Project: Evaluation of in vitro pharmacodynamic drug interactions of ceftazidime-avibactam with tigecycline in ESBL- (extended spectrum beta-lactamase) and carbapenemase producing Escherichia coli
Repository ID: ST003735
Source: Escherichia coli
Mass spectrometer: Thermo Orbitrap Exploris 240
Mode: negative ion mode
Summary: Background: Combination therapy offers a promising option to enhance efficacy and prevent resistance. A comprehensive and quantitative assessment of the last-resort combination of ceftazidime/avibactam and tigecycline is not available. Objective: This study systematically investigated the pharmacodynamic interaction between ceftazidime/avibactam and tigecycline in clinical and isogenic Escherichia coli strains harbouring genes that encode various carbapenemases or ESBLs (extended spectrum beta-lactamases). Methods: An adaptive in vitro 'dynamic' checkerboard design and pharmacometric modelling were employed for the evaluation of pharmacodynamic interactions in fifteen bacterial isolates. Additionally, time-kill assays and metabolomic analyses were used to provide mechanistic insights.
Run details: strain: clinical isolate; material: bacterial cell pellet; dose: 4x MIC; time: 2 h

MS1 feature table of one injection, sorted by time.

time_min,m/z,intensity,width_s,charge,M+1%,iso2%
12.84,61.0182,2.0e6,2,-,-,-
12.84,269.0129,2.2e5,15,-,-,-
12.84,284.9868,9.4e4,14,-,-,-
12.85,359.0157,7.5e4,6,-,-,-
12.86,261.0382,1.8e6,6,1,7,2
12.86,219.0624,2.9e5,5,1,8,-
12.86,138.9708,8.2e4,14,-,-,-
12.90,134.8948,8.8e5,20,-,-,-
12.90,73.0296,4.4e5,2,-,-,-
12.90,165.0195,3.5e5,38,-,-,-
12.90,115.0038,2.3e5,2,-,-,-
12.91,122.9800,8.3e4,19,-,-,-
12.93,678.0950,6.9e5,6,1,21,6
12.93,349.5356,1.3e5,5,2,21,-
12.93,700.0772,9.1e4,5,1,28,-
12.95,259.0226,1.5e5,6,-,-,-
12.96,115.0038,1.1e6,4,1,4,-
12.96,133.0144,4.6e5,11,-,-,-
12.96,116.9287,4.1e5,23,-,-,-
12.96,71.0139,3.5e5,5,-,-,-
12.98,61.0181,2.0e6,7,-,-,-
12.98,60.0191,8.1e4,7,-,-,-
13.01,289.0332,4.3e5,5,1,8,-
13.02,173.0093,4.8e5,3,-,-,-
13.05,235.9538,1.8e5,40,-,-,-
13.06,61.0182,2.0e6,3,-,-,-
13.10,61.0181,2.0e6,3,-,-,-
13.10,362.0513,2.0e6,6,1,10,2
13.10,173.0093,1.5e6,4,1,5,1
13.10,129.0195,6.6e5,6,1,6,-
13.10,189.0519,2.4e5,5,1,6,-
13.10,313.9312,2.1e5,31,-,-,-
13.10,384.0333,1.1e5,6,1,15,-
13.10,111.0089,1.1e5,6,-,-,-
13.11,639.1089,5.1e5,5,1,29,6
13.11,133.0144,3.9e5,4,-,-,-
13.11,85.0296,1.9e5,7,-,-,-
13.12,61.0182,1.9e6,2,-,-,-
13.14,78.9591,9.9e4,3,-,-,-
13.17,73.0296,4.6e5,9,-,-,-
13.20,423.0306,1.4e5,20,1,15,-
13.21,133.0144,3.9e5,6,-,-,-
13.23,402.9955,1.0e6,7,1,10,3
13.23,424.9776,1.0e5,8,1,15,-
13.25,65.0146,1.9e5,51,-,-,-
13.25,286.9121,1.4e5,30,-,-,-
13.25,232.9249,9.9e4,31,-,-,-
13.29,73.0296,4.5e5,6,-,-,-
13.32,61.0182,1.9e6,5,-,-,-
13.32,146.9661,4.9e5,24,-,-,-
13.33,460.2055,1.0e5,6,1,23,-
13.34,78.9591,7.5e4,51,-,-,-
13.37,480.9824,8.5e4,8,1,14,-
13.38,155.0019,6.0e5,39,-,-,-
13.38,96.9697,4.6e5,16,-,-,-
13.38,278.0007,1.8e5,32,-,-,-
13.40,531.2423,1.5e6,6,1,22,4
13.40,553.2243,1.5e5,6,1,25,-
13.41,61.0181,2.0e6,5,-,-,-
13.41,133.0144,5.5e5,11,-,-,-
13.41,189.0883,1.1e5,9,1,11,-
13.43,73.0296,4.4e5,8,-,-,-
13.43,179.0384,1.5e5,16,-,-,-
13.44,96.9602,8.4e5,3,-,-,-
13.46,61.0182,2.0e6,16,-,-,-
13.46,259.0226,4.9e5,6,1,6,-
13.46,89.0245,3.4e5,39,-,-,-
13.47,60.0173,8.3e4,3,-,-,-
13.48,195.9061,5.3e5,7,1,8,2
13.48,191.0200,4.1e5,5,1,8,-
13.48,136.8918,2.9e5,34,-,-,-
13.48,236.9882,1.6e5,4,-,-,-
13.48,149.0094,1.4e5,9,-,-,-
13.48,174.9377,9.3e4,3,-,-,-
13.48,289.1157,9.1e4,6,-,-,-
13.48,216.9096,8.5e4,5,-,-,-
13.48,138.9709,7.4e4,5,-,-,-
13.49,96.9602,1.8e6,5,-,-,-
13.49,158.9393,2.2e5,76,-,-,-
13.49,192.9116,1.7e5,9,-,-,-
13.49,205.0356,1.7e5,6,1,7,-
13.49,822.6264,8.8e4,9,3,116,-
13.49,233.0781,7.8e4,8,-,-,-
13.49,98.9560,7.2e4,6,-,-,-
13.50,134.8948,1.0e6,12,-,-,-
13.51,73.0296,4.8e5,2,-,-,-
13.52,116.9287,4.7e5,34,-,-,-
13.52,65.0146,1.7e5,13,-,-,-
13.52,106.0412,1.2e5,2,-,-,-
13.52,823.2952,8.9e4,9,-,-,-
13.52,808.6230,8.4e4,11,3,108,-
13.54,356.1721,7.9e4,84,-,-,-
13.55,73.0296,4.3e5,4,-,-,-
13.55,386.0168,1.3e5,8,1,13,-
13.59,61.0182,1.9e6,3,-,-,-
13.59,146.9661,2.0e5,4,-,-,-
13.63,146.9661,3.2e5,3,-,-,-
13.63,278.0007,1.8e5,17,-,-,-
13.63,258.0386,9.0e4,10,-,-,-
13.64,73.0296,4.4e5,7,-,-,-
13.65,313.9312,2.2e5,16,-,-,-
13.66,61.0182,2.0e6,8,-,-,-
13.66,96.9697,3.3e5,81,-,-,-
13.66,146.9662,3.2e5,3,-,-,-
13.66,232.9248,1.2e5,19,-,-,-
13.67,172.9581,2.5e5,51,-,-,-
13.67,286.9121,1.6e5,19,-,-,-
13.68,141.0171,2.1e6,11,-,-,-
13.68,146.9661,3.5e5,11,-,-,-
13.69,235.9537,2.0e5,24,-,-,-
13.71,208.9348,4.5e5,26,-,-,-
13.72,184.9858,6.3e5,7,1,3,-
13.72,250.9817,2.1e5,59,-,-,-
13.73,61.0182,1.8e6,3,-,-,-
13.73,517.2266,7.2e4,9,1,24,-
13.74,61.0182,2.0e6,2,-,-,-
13.74,252.9788,8.9e4,60,-,-,-
13.75,210.9318,1.7e5,26,-,-,-
13.78,83.0251,4.1e5,39,-,-,-
13.81,73.0295,4.7e5,11,-,-,-
13.83,61.0181,1.9e6,6,-,-,-
13.83,106.0412,1.1e5,3,-,-,-
13.84,808.6225,3.0e5,9,3,106,-
13.84,794.6190,1.3e5,11,3,113,-
13.86,429.0882,4.2e5,22,1,11,9
13.87,141.0171,2.0e6,21,-,-,-
13.87,220.9712,8.3e4,46,-,-,-
13.88,340.1130,1.9e5,6,1,13,-
13.88,356.0871,9.0e4,5,1,16,-
13.92,274.1410,2.0e5,5,1,14,-
13.93,155.0019,7.1e5,33,-,-,-
13.94,449.1061,1.1e5,11,-,-,-
13.94,233.0780,7.3e4,9,-,-,-
13.95,89.0245,3.6e5,36,1,7,-
13.95,236.9881,3.1e5,8,1,7,-
13.95,115.0038,1.4e5,28,-,-,-
13.95,487.1354,9.4e4,8,-,-,-
13.96,427.1240,4.5e5,8,1,14,8
13.96,489.0933,1.8e5,7,1,27,-
13.96,314.9656,7.5e4,8,-,-,-
13.97,411.1503,9.0e5,9,1,16,-
13.97,191.0199,7.3e5,8,1,7,-
13.97,801.3246,1.6e5,6,1,43,-
13.97,263.4755,1.5e5,9,2,26,-
13.97,149.0093,1.4e5,7,-,-,-
13.97,97.2931,1.1e5,6,-,-,-
13.98,779.3422,3.6e5,4,1,31,11
13.98,445.0880,3.5e5,6,1,20,39
13.98,371.1579,7.6e4,4,-,-,-
13.98,817.2986,7.2e4,6,1,44,-
13.99,469.1201,1.0e6,4,1,18,4
13.99,73.0296,5.1e5,7,-,-,-
13.99,426.0227,2.2e5,12,1,14,-
14.00,505.9885,1.0e6,10,1,12,-
14.00,205.0355,2.5e5,10,-,-,-
14.01,235.9917,9.0e4,8,-,-,-
14.02,341.1471,9.9e4,6,-,-,-
14.03,73.0295,4.8e5,6,-,-,-
14.03,433.1321,1.3e5,11,1,21,-
14.03,106.0412,1.1e5,3,-,-,-
14.04,165.0195,3.7e5,60,-,-,-
14.04,527.9705,8.7e4,11,-,-,-
14.06,236.9529,3.9e5,13,1,3,-
14.06,126.9051,3.7e5,5,-,-,-
14.08,247.9901,8.3e4,14,-,-,-
14.09,73.0296,4.2e5,4,-,-,-
14.11,235.9537,2.3e5,11,-,-,-
14.11,106.0412,1.5e5,2,-,-,-
14.11,423.9934,1.2e5,7,1,14,-
14.11,273.8832,8.3e4,10,-,-,-
14.12,61.0181,1.9e6,2,-,-,-
14.12,402.0115,1.4e6,7,1,9,2
14.13,208.9347,5.0e5,11,-,-,-
14.13,275.0886,1.5e5,6,1,15,-
14.14,61.9891,1.0e5,3,-,-,-
14.15,195.9060,3.3e5,12,-,-,-
14.15,313.9311,2.4e5,10,-,-,-
14.16,126.9051,4.1e5,12,-,-,-
14.16,272.8833,3.8e5,10,-,-,-
14.16,210.9318,2.0e5,11,-,-,-
14.16,286.9121,1.6e5,9,-,-,-
14.17,116.9287,4.7e5,12,-,-,-
14.20,134.8948,4.6e5,6,-,-,-
14.20,604.0698,2.2e5,4,1,17,6
14.21,620.0532,1.7e5,6,1,22,-
14.25,61.0181,2.1e6,6,-,-,-
14.26,162.0981,1.8e5,9,-,-,-
14.26,533.3681,1.7e5,7,-,-,-
14.26,381.2388,1.6e5,9,-,-,-
14.26,539.3882,1.2e5,7,-,-,-
14.26,569.3446,1.2e5,8,-,-,-
14.26,160.0825,9.8e4,13,-,-,-
14.26,277.1015,9.2e4,14,-,-,-
14.26,575.3649,8.5e4,9,-,-,-
14.27,136.0995,6.7e5,9,-,-,-
14.27,131.0827,4.5e5,9,1,6,-
14.27,353.2366,1.7e5,7,-,-,-
14.27,375.2187,1.6e5,10,-,-,-
14.27,180.1217,1.5e5,9,-,-,-
14.27,527.3479,9.3e4,7,1,16,-
14.27,174.1016,7.5e4,8,-,-,-
14.28,359.2568,1.7e5,7,-,-,-
14.28,156.0780,8.2e4,8,-,-,-
14.29,178.1213,6.0e5,9,-,-,-
14.29,742.0677,5.7e5,7,1,22,8
14.30,261.1276,2.7e5,17,-,-,-
14.30,179.1297,8.1e4,9,-,-,-
14.30,389.2134,8.1e4,10,-,-,-
14.30,60.0167,7.3e4,4,-,-,-
14.32,83.0251,4.2e5,7,-,-,-
14.32,255.1076,1.3e5,16,1,11,-
14.32,395.2335,7.5e4,10,-,-,-
14.34,141.0170,1.8e6,6,-,-,-
14.34,73.0295,4.9e5,24,-,-,-
14.36,61.0181,2.0e6,4,-,-,-
14.38,106.0412,9.6e4,7,-,-,-
14.39,237.0832,8.3e4,18,-,-,-
14.43,141.0170,1.8e6,3,-,-,-
14.43,260.0777,1.2e5,6,1,12,-
14.44,146.9661,5.2e5,14,-,-,-
14.46,61.0183,2.0e6,2,-,-,-
14.49,141.0171,1.8e6,4,-,-,-
14.51,141.0171,1.8e6,4,-,-,-
14.52,73.0295,4.5e5,4,-,-,-
14.53,116.9287,3.8e5,15,-,-,-
14.53,156.9910,3.6e5,29,-,-,-
14.53,235.9537,2.2e5,21,-,-,-
14.53,78.9591,1.9e5,6,-,-,-
14.53,444.0564,1.4e5,24,-,-,-
14.54,166.9753,4.0e5,4,-,-,-
14.54,106.0412,9.4e4,2,-,-,-
14.55,134.8948,4.0e5,9,-,-,-
14.55,136.8918,1.2e5,16,-,-,-
14.55,192.9115,9.9e4,11,-,-,-
14.56,194.9060,2.0e6,8,-,-,-
14.56,195.9060,2.7e5,11,1,10,-
14.56,305.0690,1.9e5,6,2,23,-
14.57,78.9591,4.5e5,2,-,-,-
14.57,611.1445,1.5e5,7,1,22,8
14.58,134.8948,4.0e5,4,-,-,-
14.58,205.0355,1.7e5,7,1,8,-
14.58,244.9526,8.4e4,5,-,-,-
14.59,442.0175,7.4e5,9,1,12,3
14.59,145.0984,6.1e5,2,-,-,-
14.59,73.0296,4.4e5,3,-,-,-
14.59,191.0199,3.0e5,8,1,7,-
14.61,166.9753,6.1e5,6,1,3,-
14.63,61.0181,2.0e6,14,-,-,-
14.64,73.0295,4.4e5,3,-,-,-
14.65,246.0620,8.2e5,7,1,10,2
14.65,228.0515,3.4e5,8,1,10,-
14.66,89.0245,3.6e5,11,-,-,-
14.66,117.0194,2.4e5,11,-,-,-
14.66,482.9616,1.7e5,12,1,13,-
14.67,172.9580,8.3e5,14,-,-,-
14.67,233.1215,2.6e5,11,-,-,-
14.67,325.0838,2.2e5,7,-,-,-
14.67,288.9090,1.1e5,39,-,-,-
14.67,236.0961,8.0e4,9,-,-,-
14.67,313.1858,7.5e4,8,1,18,-
14.68,227.1014,3.6e5,11,1,11,-
14.68,196.9944,3.3e5,13,-,-,-
14.68,319.0636,3.2e5,7,1,6,8
14.68,150.1151,2.6e5,7,-,-,-
14.68,232.9248,2.2e5,28,-,-,-
14.68,243.0753,1.2e5,9,1,12,-
14.68,249.0954,1.0e5,10,-,-,-
14.68,173.9576,8.1e4,15,1,16,-
14.69,230.0759,1.1e5,9,-,-,-
14.70,131.0351,1.3e5,9,-,-,-
14.70,160.0825,1.2e5,10,-,-,-
14.70,319.2059,8.4e4,9,-,-,-
14.71,146.9661,8.2e5,23,-,-,-
14.71,154.9475,1.8e5,21,-,-,-
14.72,203.0570,9.9e4,11,-,-,-
14.72,209.0771,7.5e4,11,-,-,-
14.78,141.0170,1.7e6,15,-,-,-
14.78,314.9305,9.5e4,41,-,-,-
14.79,61.0181,2.0e6,11,-,-,-
14.82,601.0089,1.2e5,6,1,23,-
14.83,579.0269,8.2e5,6,1,17,5
14.83,402.9954,2.4e5,6,1,9,-
14.84,61.0181,1.9e6,4,-,-,-
14.84,106.0411,1.6e5,2,-,-,-
14.84,289.0100,1.4e5,6,-,-,-
14.88,355.9783,8.1e4,28,-,-,-
14.90,180.9590,8.8e4,42,-,-,-
14.91,141.0170,1.7e6,4,-,-,-
14.92,126.9051,5.6e5,37,-,-,-
14.93,172.9580,5.0e5,16,-,-,-
14.95,141.0170,1.8e6,6,-,-,-
14.95,65.0146,2.1e5,97,-,-,-
14.95,106.0412,1.9e5,3,-,-,-
14.97,156.9910,3.5e5,11,-,-,-
14.98,116.9286,3.7e5,27,-,-,-
14.98,134.8948,3.1e5,8,-,-,-
14.98,313.9311,2.3e5,42,-,-,-
14.99,286.9120,2.5e5,38,-,-,-
14.99,180.9590,7.7e4,107,-,-,-
15.00,278.0006,2.1e5,48,-,-,-
15.03,66.2412,8.8e4,4,-,-,-
15.04,126.9051,7.7e5,12,-,-,-
15.04,66.1855,2.8e5,4,-,-,-
15.04,763.6960,7.9e4,6,2,64,-
15.05,247.9900,8.2e4,10,-,-,-
15.06,61.0181,2.0e6,5,-,-,-
15.06,141.0170,1.8e6,7,-,-,-
15.06,155.0019,7.6e5,74,-,-,-
15.07,133.9918,1.3e5,19,-,-,-
15.08,220.9710,1.8e5,16,-,-,-
15.08,112.9374,1.2e5,5,-,-,-
15.08,60.0180,1.1e5,21,-,-,-
15.08,356.1720,7.3e4,11,-,-,-
15.10,83.0251,4.7e5,46,-,-,-
15.10,66.2412,2.7e5,4,-,-,-
15.10,106.0411,1.6e5,2,-,-,-
15.11,66.1855,6.4e5,4,-,-,-
15.12,636.6227,2.3e5,12,1,24,-
15.12,135.8949,8.5e4,12,-,-,-
15.13,73.0295,5.3e5,43,-,-,-
15.13,179.0383,2.0e5,119,-,-,-
15.13,626.6338,1.2e5,10,2,39,-
15.13,616.1426,8.2e4,6,-,-,-
15.13,644.6508,7.6e4,8,2,48,-
15.14,134.8947,6.7e5,13,-,-,-
15.14,205.0354,6.3e5,8,1,9,-
15.14,184.9857,5.9e5,9,-,-,-
15.14,89.0244,4.0e5,26,-,-,-
15.14,628.6357,1.6e5,11,1,19,-
15.14,166.9752,8.0e4,6,-,-,-
15.15,606.6541,1.9e6,8,2,48,-
15.15,191.0198,1.4e6,7,1,8,-
15.15,625.6317,4.9e5,10,2,50,-
15.15,66.2412,4.2e5,5,-,-,-
15.15,136.8918,2.1e5,15,-,-,-
15.15,633.6187,1.4e5,9,2,43,-
15.16,614.6406,9.2e5,9,2,49,-
15.16,617.6450,4.9e5,9,2,53,-
15.16,306.0765,3.2e5,9,-,-,-
15.16,236.9880,2.5e5,7,-,-,-
15.16,644.6094,1.3e5,12,2,58,-
15.16,226.9419,1.1e5,4,-,-,-
15.16,173.0092,7.8e4,7,-,-,-
15.17,141.0170,1.7e6,4,-,-,-
15.17,66.1855,8.9e5,6,-,-,-
15.17,158.9392,1.5e5,22,-,-,-
15.17,637.1242,1.3e5,12,-,-,-
15.17,629.1374,9.0e4,8,-,-,-
15.18,129.0194,2.1e5,6,1,7,-
15.18,85.0295,9.6e4,15,-,-,-
15.19,194.9059,2.1e6,11,-,-,-
15.19,91.0302,9.2e4,237,-,-,-
15.21,844.7221,3.4e5,6,2,70,-
15.22,61.0182,2.0e6,3,-,-,-
15.22,126.9051,8.1e5,8,-,-,-
15.24,156.9910,3.8e5,188,-,-,-
15.25,106.0411,1.1e5,4,-,-,-
15.29,146.9661,4.7e5,15,-,-,-
15.31,141.0170,1.7e6,4,-,-,-
15.31,126.9051,7.5e5,6,-,-,-
15.34,61.0181,1.9e6,6,-,-,-
15.38,61.0182,1.9e6,2,-,-,-
15.39,141.0170,1.7e6,9,-,-,-
15.42,860.2197,1.0e5,7,2,74,-
15.43,159.8940,9.6e4,4,-,-,-
15.46,83.0251,4.7e5,11,-,-,-
15.46,165.0195,3.0e5,3,-,-,-
15.46,240.8709,2.3e5,14,-,-,-
15.46,234.8723,1.3e5,15,-,-,-
15.46,159.8940,1.0e5,5,-,-,-
15.46,236.8706,9.0e4,13,-,-,-
15.47,61.0181,1.9e6,9,-,-,-
15.47,194.9059,1.6e6,8,-,-,-
15.47,126.9051,7.8e5,9,-,-,-
15.47,162.8936,1.6e5,14,-,-,-
15.47,438.5844,1.2e5,10,2,30,-
15.47,160.8929,1.1e5,12,-,-,-
15.47,106.0412,1.1e5,5,-,-,-
15.47,239.8716,7.9e4,13,-,-,-
15.48,238.8702,1.6e5,14,-,-,-
15.48,237.8713,1.4e5,14,-,-,-
15.48,156.8950,9.6e4,11,-,-,-
15.48,242.8728,7.3e4,13,-,-,-
15.50,165.0194,3.3e5,13,-,-,-
15.50,560.1448,2.7e5,8,2,47,-
15.51,141.0170,1.7e6,4,-,-,-
15.51,134.8948,3.0e5,11,-,-,-
15.58,61.0181,2.0e6,3,-,-,-
15.60,172.9580,4.8e5,3,-,-,-
15.60,89.0244,3.3e5,11,-,-,-
15.61,61.0181,2.0e6,3,-,-,-
15.61,194.9059,1.6e6,8,-,-,-
15.61,126.9051,8.7e5,18,-,-,-
15.61,179.0383,1.6e5,33,-,-,-
15.62,382.5510,4.4e5,30,2,24,-
15.63,481.9774,1.3e5,12,1,15,-
15.65,141.0170,1.7e6,7,-,-,-
15.66,172.9580,5.1e5,16,-,-,-
15.67,61.0182,1.9e6,3,-,-,-
15.68,141.0170,1.8e6,5,-,-,-
